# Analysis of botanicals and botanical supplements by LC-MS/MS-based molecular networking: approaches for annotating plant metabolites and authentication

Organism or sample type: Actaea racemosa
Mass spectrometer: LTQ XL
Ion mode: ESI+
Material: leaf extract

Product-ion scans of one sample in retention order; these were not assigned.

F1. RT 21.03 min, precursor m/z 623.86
n  Mass  I(rel)
1  623.68  1000
2  608.63  112
3  606.73  146
4  605.73  511
5  593.24  107
6  591.42  64
7  586.53  108
8  580.54  117
9  567.44  99
10  561.74  150
11  551.44  68
12  549.67  98
13  509.76  281
14  507.99  116
15  504.39  50
16  503.78  56
17  473.78  73
18  465.36  58
19  463.72  69
20  462.41  60
21  363.55  66
22  188.17  63

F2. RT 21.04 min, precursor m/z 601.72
n  Mass  I(rel)
1  601.51  1000
2  592.65  490
3  591.19  287
4  584.36  264
5  573.88  530
6  534.15  174
7  533.11  205
8  529.47  254
9  517.09  239
10  516.31  298
11  513.52  235
12  489.76  409
13  483.18  370
14  459.03  204
15  394.32  159
16  373.46  292
17  363.42  181
18  345.85  238
19  309.16  242
20  293.33  242
21  256.28  213
22  243.26  501

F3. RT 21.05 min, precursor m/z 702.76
n  Mass  I(rel)
1  702.66  1000
2  688.05  113
3  684.79  294
4  661.03  240
5  657.71  109
6  656.07  120
7  644.77  356
8  642.74  369
9  635.29  305
10  584.74  149
11  559.51  515
12  514.49  153
13  445.78  202
14  390.20  150
15  386.36  210
16  376.07  208
17  340.49  203
18  339.53  480
19  336.85  171
20  333.43  217
21  332.40  419
22  308.55  162

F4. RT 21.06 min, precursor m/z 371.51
n  Mass  I(rel)
1  371.64  95
2  362.75  108
3  362.11  87
4  355.23  755
5  353.38  276
6  340.88  72
7  337.22  475
8  336.60  91
9  327.48  76
10  326.37  98
11  325.70  88
12  315.21  133
13  310.29  104
14  283.46  199
15  282.19  67
16  268.33  1000
17  251.21  239
18  247.25  62
19  227.29  54
20  162.20  64
21  132.97  195
22  118.89  186

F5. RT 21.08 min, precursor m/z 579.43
n  Mass  I(rel)
1  579.69  1000
2  570.63  215
3  561.66  932
4  561.03  441
5  556.86  463
6  543.37  540
7  541.26  153
8  532.99  160
9  520.84  195
10  516.33  365
11  472.32  181
12  453.36  167
13  447.57  306
14  421.32  207
15  409.39  171
16  405.67  326
17  349.28  299
18  304.08  319
19  275.07  208
20  265.06  198
21  221.19  194
22  177.04  684

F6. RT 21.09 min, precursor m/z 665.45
n  Mass  I(rel)
1  665.73  1000
2  647.73  83
3  646.67  52
4  636.79  201
5  626.99  64
6  623.59  68
7  621.75  81
8  619.46  130
9  607.39  104
10  605.60  51
11  602.18  156
12  601.53  202
13  552.58  84
14  545.74  50
15  535.36  48
16  508.55  57
17  493.64  86
18  479.54  98
19  463.25  60
20  461.10  46
21  421.17  39
22  371.32  326

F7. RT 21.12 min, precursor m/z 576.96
n  Mass  I(rel)
1  569.64  171
2  568.48  921
3  558.52  159
4  505.39  1000
5  502.37  184
6  419.37  237
7  375.42  314
8  349.40  140
9  343.71  163
10  339.19  174
11  320.25  166
12  317.26  292
13  298.10  291
14  295.20  276
15  276.21  250
16  273.00  238
17  254.17  495
18  251.15  257
19  232.06  393
20  221.17  167
21  210.07  437
22  188.08  344

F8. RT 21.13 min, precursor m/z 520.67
n  Mass  I(rel)
1  520.61  1000
2  511.80  49
3  504.25  71
4  503.36  378
5  502.29  167
6  492.23  75
7  491.49  143
8  485.72  45
9  476.15  30
10  463.40  51
11  462.72  101
12  453.17  109
13  433.60  40
14  404.49  34
15  334.29  36
16  332.13  62
17  327.18  54
18  313.40  44
19  282.14  220
20  281.19  125
21  260.99  39
22  221.31  35

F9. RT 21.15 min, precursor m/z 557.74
n  Mass  I(rel)
1  557.68  344
2  547.73  180
3  540.47  223
4  539.57  283
5  535.85  318
6  513.07  344
7  499.38  203
8  494.33  1000
9  472.65  243
10  471.28  271
11  453.85  192
12  428.57  246
13  421.16  166
14  387.66  261
15  265.21  203
16  255.41  175
17  243.14  685
18  239.96  373
19  220.99  630
20  215.17  192
21  211.60  218
22  199.32  271

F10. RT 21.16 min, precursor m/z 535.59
n  Mass  I(rel)
1  535.40  120
2  518.45  169
3  517.51  327
4  514.03  61
5  508.78  66
6  504.63  57
7  499.42  294
8  491.44  72
9  477.50  118
10  475.98  74
11  474.96  118
12  472.30  1000
13  459.54  95
14  457.11  60
15  450.28  61
16  397.07  100
17  347.45  113
18  266.90  98
19  243.17  192
20  221.08  123
21  199.08  141
22  177.01  170

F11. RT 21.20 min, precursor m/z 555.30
n  Mass  I(rel)
1  547.09  128
2  546.37  1000
3  536.54  68
4  524.61  114
5  502.34  190
6  484.03  111
7  483.41  519
8  339.15  251
9  333.25  94
10  317.33  190
11  305.34  74
12  298.18  105
13  295.14  322
14  276.11  220
15  273.22  172
16  259.12  81
17  254.25  413
18  251.27  92
19  231.95  275
20  210.10  231
21  188.04  76
22  165.96  89

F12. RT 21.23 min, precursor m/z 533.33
n  Mass  I(rel)
1  524.51  1000
2  502.27  42
3  461.58  406
4  375.15  47
5  361.03  60
6  339.31  70
7  317.09  126
8  298.07  95
9  295.45  185
10  276.26  162
11  273.23  108
12  259.19  45
13  254.11  113
14  232.25  193
15  209.96  99
16  188.08  88

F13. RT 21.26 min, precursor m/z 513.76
n  Mass  I(rel)
1  513.71  75
2  496.26  103
3  495.44  216
4  469.31  112
5  458.29  112
6  450.46  1000
7  445.07  125
8  440.95  85
9  435.57  101
10  428.58  130
11  385.54  103
12  351.38  69
13  331.20  98
14  306.40  82
15  265.19  212
16  261.97  184
17  259.22  188
18  243.06  484
19  221.17  427
20  199.10  440
21  176.95  397
22  155.07  78

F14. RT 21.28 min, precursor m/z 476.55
n  Mass  I(rel)
1  476.61  811
2  459.50  1000
3  458.79  490
4  455.11  87
5  448.11  96
6  447.46  185
7  440.47  111
8  435.54  133
9  433.55  180
10  419.41  193
11  418.64  284
12  417.85  167
13  416.96  78
14  413.37  74
15  386.52  96
16  372.94  96
17  372.13  89
18  371.37  120
19  359.39  196
20  357.17  96
21  326.66  161
22  291.22  118

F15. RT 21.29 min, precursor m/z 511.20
n  Mass  I(rel)
1  502.94  152
2  502.33  1000
3  439.97  101
4  439.35  183
5  339.18  49
6  317.15  67
7  298.01  46
8  295.09  87
9  276.03  94
10  273.14  78
11  254.21  128
12  232.03  89
13  210.08  41

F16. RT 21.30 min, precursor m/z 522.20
n  Mass  I(rel)
1  504.55  303
2  503.51  474
3  499.60  552
4  491.72  226
5  477.96  314
6  462.53  186
7  459.69  178
8  458.90  1000
9  450.56  705
10  436.75  183
11  428.48  213
12  352.40  202
13  309.19  179
14  270.76  205
15  259.12  279
16  251.73  173
17  242.38  390
18  229.43  324
19  221.20  476
20  207.58  175
21  199.20  314
22  177.14  335

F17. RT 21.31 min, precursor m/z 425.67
n  Mass  I(rel)
1  408.45  119
2  407.54  409
3  398.22  62
4  389.44  75
5  382.73  60
6  381.75  71
7  379.21  100
8  367.20  117
9  366.59  81
10  365.08  241
11  362.49  154
12  358.35  290
13  357.28  1000
14  351.33  64
15  348.55  126
16  295.05  143
17  242.62  66
18  222.15  120
19  215.20  538
20  199.19  69
21  173.11  70
22  170.78  105

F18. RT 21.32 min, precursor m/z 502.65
n  Mass  I(rel)
1  484.38  93
2  458.33  128
3  445.40  102
4  439.48  1000
5  419.57  91
6  417.54  83
7  339.25  94
8  333.40  120
9  331.33  77
10  317.22  204
11  305.28  78
12  298.40  96
13  295.19  265
14  276.05  144
15  273.36  369
16  254.16  416
17  251.20  215
18  232.18  433
19  231.48  91
20  210.08  425
21  187.88  238
22  165.98  152

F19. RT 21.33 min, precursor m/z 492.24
n  Mass  I(rel)
1  486.09  132
2  474.57  339
3  473.71  98
4  469.86  71
5  438.53  79
6  432.19  66
7  429.76  68
8  428.76  1000
9  424.20  66
10  283.43  71
11  277.58  129
12  265.57  74
13  262.68  157
14  243.46  155
15  242.33  55
16  221.74  218
17  221.02  313
18  215.36  50
19  200.40  53
20  199.12  416
21  177.07  165
22  155.00  53

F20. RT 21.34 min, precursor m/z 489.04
n  Mass  I(rel)
1  481.01  173
2  480.36  1000
3  417.52  277
4  339.28  48
5  317.16  42
6  295.18  97
7  275.98  71
8  273.34  47
9  254.21  103
10  232.09  72
11  210.21  51

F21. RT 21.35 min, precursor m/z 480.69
n  Mass  I(rel)
1  463.34  60
2  458.32  98
3  417.44  1000
4  395.39  96
5  387.45  60
6  343.18  76
7  339.28  78
8  333.49  123
9  317.17  86
10  297.93  69
11  295.33  358
12  289.13  70
13  273.25  250
14  254.13  404
15  251.13  171
16  232.81  75
17  232.04  403
18  229.28  71
19  210.11  342
20  187.94  284
21  177.12  68
22  165.97  128

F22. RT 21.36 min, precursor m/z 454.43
n  Mass  I(rel)
1  436.53  572
2  425.64  113
3  418.61  69
4  413.03  65
5  410.92  436
6  409.38  554
7  408.69  96
8  403.53  232
9  395.22  539
10  387.14  147
11  386.42  1000
12  382.35  176
13  371.53  100
14  352.88  86
15  346.75  127
16  340.25  65
17  336.00  110
18  332.73  91
19  328.45  120
20  253.14  172
21  233.29  244
22  216.29  257

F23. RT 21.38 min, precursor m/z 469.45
n  Mass  I(rel)
1  459.43  63
2  451.42  244
3  437.59  68
4  433.51  84
5  409.36  70
6  406.33  1000
7  401.10  187
8  395.15  51
9  384.31  112
10  365.29  67
11  309.21  127
12  287.11  101
13  265.22  129
14  259.18  56
15  243.12  522
16  240.22  120
17  221.12  602
18  215.11  70
19  199.17  463
20  177.04  439
21  154.95  98
22  132.82  66

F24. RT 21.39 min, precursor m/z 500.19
n  Mass  I(rel)
1  490.60  284
2  483.50  393
3  482.50  529
4  477.67  514
5  469.91  396
6  456.89  285
7  455.88  248
8  452.31  272
9  445.53  273
10  437.04  824
11  429.01  395
12  428.28  1000
13  415.38  284
14  372.61  259
15  309.35  294
16  273.74  272
17  265.97  242
18  229.49  341
19  220.96  478
20  207.52  414
21  188.93  220
22  177.28  528

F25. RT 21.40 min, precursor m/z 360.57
n  Mass  I(rel)
1  268.48  250
2  242.40  81
3  240.30  1000
4  164.09  194
5  119.03  615
6  116.98  63

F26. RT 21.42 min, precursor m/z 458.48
n  Mass  I(rel)
1  437.35  48
2  436.40  72
3  419.40  44
4  395.30  1000
5  375.33  69
6  351.23  67
7  333.35  84
8  317.24  100
9  299.38  64
10  298.20  103
11  295.23  202
12  276.12  113
13  273.09  254
14  259.18  42
15  254.18  184
16  251.25  135
17  232.03  325
18  221.22  43
19  210.20  299
20  188.04  152
21  176.99  62
22  165.95  111

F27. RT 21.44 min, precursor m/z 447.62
n  Mass  I(rel)
1  430.54  151
2  429.53  286
3  428.88  40
4  415.41  54
5  404.10  140
6  390.03  119
7  385.00  78
8  384.22  1000
9  365.42  40
10  362.34  60
11  309.22  72
12  287.19  77
13  265.19  138
14  259.17  77
15  243.13  292
16  239.96  54
17  221.09  491
18  215.11  92
19  199.10  243
20  177.12  212
21  154.98  113
22  132.97  65

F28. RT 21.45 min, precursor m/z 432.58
n  Mass  I(rel)
1  432.29  408
2  424.08  133
3  416.40  305
4  415.48  1000
5  414.34  203
6  404.23  316
7  403.47  177
8  388.35  175
9  383.21  292
10  375.33  105
11  372.44  202
12  362.16  103
13  327.39  265
14  314.99  146
15  313.46  680
16  312.53  486
17  311.07  282
18  276.43  188
19  267.01  109
20  265.13  115
21  244.20  133
22  235.33  393

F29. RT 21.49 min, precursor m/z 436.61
n  Mass  I(rel)
1  414.40  44
2  392.39  47
3  373.88  125
4  373.26  1000
5  333.37  60
6  317.21  78
7  295.26  168
8  289.29  60
9  276.09  112
10  273.16  214
11  254.07  166
12  251.24  153
13  232.07  359
14  229.14  54
15  215.25  45
16  210.22  234
17  187.96  232
18  177.15  50
19  166.03  98
20  133.05  93

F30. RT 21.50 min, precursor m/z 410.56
n  Mass  I(rel)
1  392.63  379
2  382.57  127
3  366.22  493
4  365.14  218
5  355.37  182
6  352.42  293
7  350.65  982
8  348.51  235
9  342.89  1000
10  340.22  440
11  318.38  106
12  293.06  116
13  283.67  229
14  277.33  140
15  270.21  325
16  265.33  555
17  239.36  212
18  221.08  115
19  211.08  181
20  193.00  184
21  177.22  397
22  107.30  143

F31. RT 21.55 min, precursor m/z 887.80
n  Mass  I(rel)
1  888.01  1000
2  873.68  121
3  869.62  101
4  864.93  347
5  857.82  133
6  847.04  207
7  837.69  116
8  830.39  101
9  829.61  132
10  827.73  809
11  809.06  85
12  782.14  121
13  762.24  83
14  759.11  97
15  745.72  149
16  652.01  103
17  634.80  64
18  626.71  60
19  569.60  149
20  561.76  117
21  403.24  105
22  334.11  63

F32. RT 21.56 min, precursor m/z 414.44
n  Mass  I(rel)
1  351.87  50
2  351.25  1000
3  333.34  49
4  317.09  70
5  295.11  107
6  275.98  42
7  273.30  157
8  254.27  189
9  251.16  95
10  231.99  154
11  210.14  271
12  187.99  140
13  177.10  44
14  166.09  61
15  133.11  69

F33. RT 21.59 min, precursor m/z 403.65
n  Mass  I(rel)
1  386.55  128
2  385.38  348
3  360.13  71
4  343.11  56
5  340.33  1000
6  311.37  78
7  296.39  60
8  287.03  110
9  284.54  143
10  277.41  48
11  265.03  58
12  259.07  64
13  243.19  555
14  221.12  319
15  199.10  544
16  177.14  249
17  132.93  65

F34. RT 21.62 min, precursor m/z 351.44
n  Mass  I(rel)
1  329.26  239
2  307.26  103
3  293.11  40
4  275.99  59
5  254.74  51
6  254.01  497
7  232.10  782
8  220.80  41
9  217.16  81
10  210.17  1000
11  188.60  65
12  187.95  560
13  177.18  121
14  166.03  491
15  143.87  135
16  133.04  254

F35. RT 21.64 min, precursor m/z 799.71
n  Mass  I(rel)
1  799.89  1000
2  790.07  124
3  788.10  178
4  786.13  194
5  782.73  28
6  764.66  26
7  756.94  28
8  755.69  52
9  753.40  88
10  739.87  177
11  731.63  79
12  726.64  35
13  720.32  74
14  613.80  72
15  606.02  72
16  588.44  83
17  564.03  36
18  527.27  110
19  516.92  83
20  491.34  26
21  479.47  66
22  376.37  60

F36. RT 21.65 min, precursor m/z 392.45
n  Mass  I(rel)
1  370.21  60
2  329.86  93
3  329.20  1000
4  295.34  142
5  276.12  115
6  273.20  120
7  254.13  86
8  251.19  49
9  232.08  337
10  210.08  236
11  187.94  149
12  165.97  125
13  143.83  49
14  133.02  45

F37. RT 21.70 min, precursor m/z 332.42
n  Mass  I(rel)
1  240.20  1000
2  214.27  80
3  212.27  305
4  118.95  241

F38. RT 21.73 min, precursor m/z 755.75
n  Mass  I(rel)
1  755.77  1000
2  739.65  26
3  738.60  40
4  737.88  49
5  719.52  39
6  713.15  26
7  711.63  38
8  706.35  26
9  697.82  18
10  695.55  101
11  693.84  42
12  667.31  29
13  647.54  48
14  646.93  17
15  636.98  58
16  613.48  56
17  611.68  42
18  569.52  15
19  563.58  19
20  497.47  15
21  473.18  16
22  440.62  27

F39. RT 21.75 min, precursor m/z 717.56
n  Mass  I(rel)
1  717.42  165
2  706.52  177
3  699.56  468
4  673.54  481
5  629.26  264
6  599.39  95
7  591.51  1000
8  575.88  244
9  541.48  95
10  485.32  126
11  463.38  139
12  441.26  132
13  421.55  102
14  397.36  312
15  353.48  429
16  311.64  117
17  309.15  476
18  267.28  178
19  265.14  130
20  259.02  412
21  221.17  155
22  215.02  129

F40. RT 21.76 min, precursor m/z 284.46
n  Mass  I(rel)
1  284.48  1000
2  268.19  127
3  267.18  36
4  266.30  154
5  261.34  41
6  257.40  52
7  248.44  25
8  245.32  20
9  243.99  43
10  242.36  49
11  239.96  58
12  239.13  32
13  228.25  17
14  223.39  18
15  198.90  46
16  185.08  35
17  178.17  23
18  172.28  21
19  102.00  32
20  99.04  32
21  97.02  98
22  85.02  25

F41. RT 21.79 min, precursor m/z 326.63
n  Mass  I(rel)
1  326.46  125
2  187.22  113
3  186.16  1000

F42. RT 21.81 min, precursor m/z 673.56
n  Mass  I(rel)
1  655.41  179
2  637.15  172
3  629.47  213
4  585.45  333
5  555.21  97
6  547.39  1000
7  541.49  94
8  503.65  349
9  492.32  216
10  459.35  152
11  409.49  129
12  399.62  156
13  397.36  272
14  391.48  113
15  353.21  207
16  309.22  460
17  306.76  94
18  283.42  105
19  265.16  354
20  259.06  262
21  221.04  328
22  214.95  314

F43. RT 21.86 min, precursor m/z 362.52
n  Mass  I(rel)
1  244.35  47
2  243.37  54
3  242.34  980
4  241.30  1000
5  240.42  294
6  121.00  114
7  119.94  428
8  118.93  389
9  117.89  55
10  116.95  51

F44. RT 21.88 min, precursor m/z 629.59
n  Mass  I(rel)
1  611.59  257
2  585.49  563
3  569.13  235
4  567.50  120
5  541.25  579
6  523.35  111
7  503.62  1000
8  497.53  192
9  479.18  132
10  459.45  253
11  453.33  188
12  441.34  263
13  409.59  123
14  397.14  164
15  375.28  145
16  365.35  134
17  309.16  515
18  267.47  122
19  259.05  750
20  223.36  207
21  221.16  396
22  215.20  411

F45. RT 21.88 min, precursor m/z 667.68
n  Mass  I(rel)
1  667.78  1000
2  662.45  83
3  649.83  113
4  640.58  30
5  637.09  19
6  624.10  53
7  622.65  34
8  621.61  19
9  609.74  30
10  607.72  69
11  605.64  37
12  585.48  29
13  576.64  18
14  555.73  17
15  547.10  42
16  525.51  33
17  517.19  25
18  491.71  31
19  479.61  34
20  429.69  38
21  349.43  19
22  303.46  16

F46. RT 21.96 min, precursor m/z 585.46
n  Mass  I(rel)
1  567.38  157
2  541.56  316
3  497.18  216
4  479.27  72
5  459.97  93
6  459.33  1000
7  453.47  75
8  415.61  90
9  415.00  104
10  409.48  69
11  371.31  144
12  365.39  51
13  353.25  290
14  309.10  199
15  269.20  56
16  267.38  122
17  265.18  280
18  259.23  368
19  221.15  442
20  214.99  343
21  177.03  260
22  175.09  60

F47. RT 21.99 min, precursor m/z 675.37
n  Mass  I(rel)
1  629.62  125
2  607.64  1000
3  487.57  112

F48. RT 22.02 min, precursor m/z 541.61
n  Mass  I(rel)
1  533.07  64
2  532.39  73
3  524.55  58
4  523.21  124
5  497.52  433
6  473.27  50
7  453.32  263
8  415.42  1000
9  409.66  77
10  391.52  53
11  371.31  177
12  353.23  58
13  327.26  218
14  309.24  123
15  283.34  71
16  265.21  169
17  259.09  495
18  231.93  91
19  223.17  82
20  221.11  179
21  215.16  369
22  177.10  299

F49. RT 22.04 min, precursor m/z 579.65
n  Mass  I(rel)
1  579.65  1000
2  561.49  181
3  535.69  21
4  533.47  41
5  521.74  152
6  520.25  35
7  519.14  28
8  511.16  30
9  502.23  40
10  497.47  19
11  479.51  22
12  477.35  28
13  474.54  51
14  473.58  32
15  453.02  25
16  438.92  75
17  435.39  47
18  413.47  37
19  391.43  24
20  387.37  28
21  359.51  44
22  341.43  20

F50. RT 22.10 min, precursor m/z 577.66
n  Mass  I(rel)
1  577.65  977
2  520.60  230
3  519.57  1000

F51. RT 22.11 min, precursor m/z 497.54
n  Mass  I(rel)
1  488.53  41
2  479.33  74
3  468.69  43
4  453.43  274
5  439.33  223
6  435.12  44
7  409.41  287
8  371.32  1000
9  365.31  41
10  353.35  102
11  327.38  128
12  309.29  125
13  283.18  46
14  279.13  102
15  267.09  43
16  265.15  142
17  259.10  250
18  221.27  209
19  215.00  230
20  176.94  603
21  171.00  190

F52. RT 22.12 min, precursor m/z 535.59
n  Mass  I(rel)
1  535.59  1000
2  526.64  153
3  518.56  51
4  517.64  303
5  509.61  25
6  491.68  122
7  489.52  30
8  477.57  388
9  475.73  100
10  475.09  87
11  473.51  66
12  419.44  26
13  417.32  31
14  393.61  211
15  391.40  93
16  387.65  33
17  385.11  31
18  377.66  26
19  349.37  34
20  341.51  29
21  305.37  68
22  243.99  28

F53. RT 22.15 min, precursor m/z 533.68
n  Mass  I(rel)
1  533.53  1000
2  476.46  128
3  475.48  840

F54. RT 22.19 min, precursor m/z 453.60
n  Mass  I(rel)
1  409.46  94
2  365.42  133
3  327.36  1000
4  309.23  71
5  283.28  56
6  265.25  53
7  259.08  313
8  239.11  99
9  221.07  166
10  215.21  216
11  177.01  212
12  170.86  135
13  133.01  191

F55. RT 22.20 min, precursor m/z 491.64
n  Mass  I(rel)
1  491.53  1000
2  474.30  114
3  473.58  595
4  447.78  186
5  434.52  154
6  433.52  692
7  432.44  154
8  431.08  74
9  389.06  30
10  361.50  51
11  301.99  31
12  295.18  70
13  287.23  52
14  277.28  69
15  259.35  51

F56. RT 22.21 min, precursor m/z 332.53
n  Mass  I(rel)
1  240.30  1000
2  214.23  99
3  212.26  453
4  118.98  318

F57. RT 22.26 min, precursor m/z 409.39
n  Mass  I(rel)
1  371.65  53
2  365.30  98
3  351.13  52
4  321.22  136
5  317.41  83
6  283.20  1000
7  265.17  40
8  259.28  151
9  239.14  78
10  215.05  240
11  195.08  43
12  177.01  380
13  170.89  54
14  132.98  270

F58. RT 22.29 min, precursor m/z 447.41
n  Mass  I(rel)
1  447.38  367
2  429.39  433
3  403.61  151
4  389.49  1000
5  388.42  45
6  387.54  90
7  359.38  60
8  320.99  63
9  303.36  43

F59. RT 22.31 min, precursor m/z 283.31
n  Mass  I(rel)
1  267.16  72
2  265.22  74
3  239.29  356
4  221.38  138
5  195.16  275
6  177.11  961
7  133.00  1000
8  88.93  462

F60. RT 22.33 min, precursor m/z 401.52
n  Mass  I(rel)
1  401.44  239
2  344.46  153
3  343.39  1000
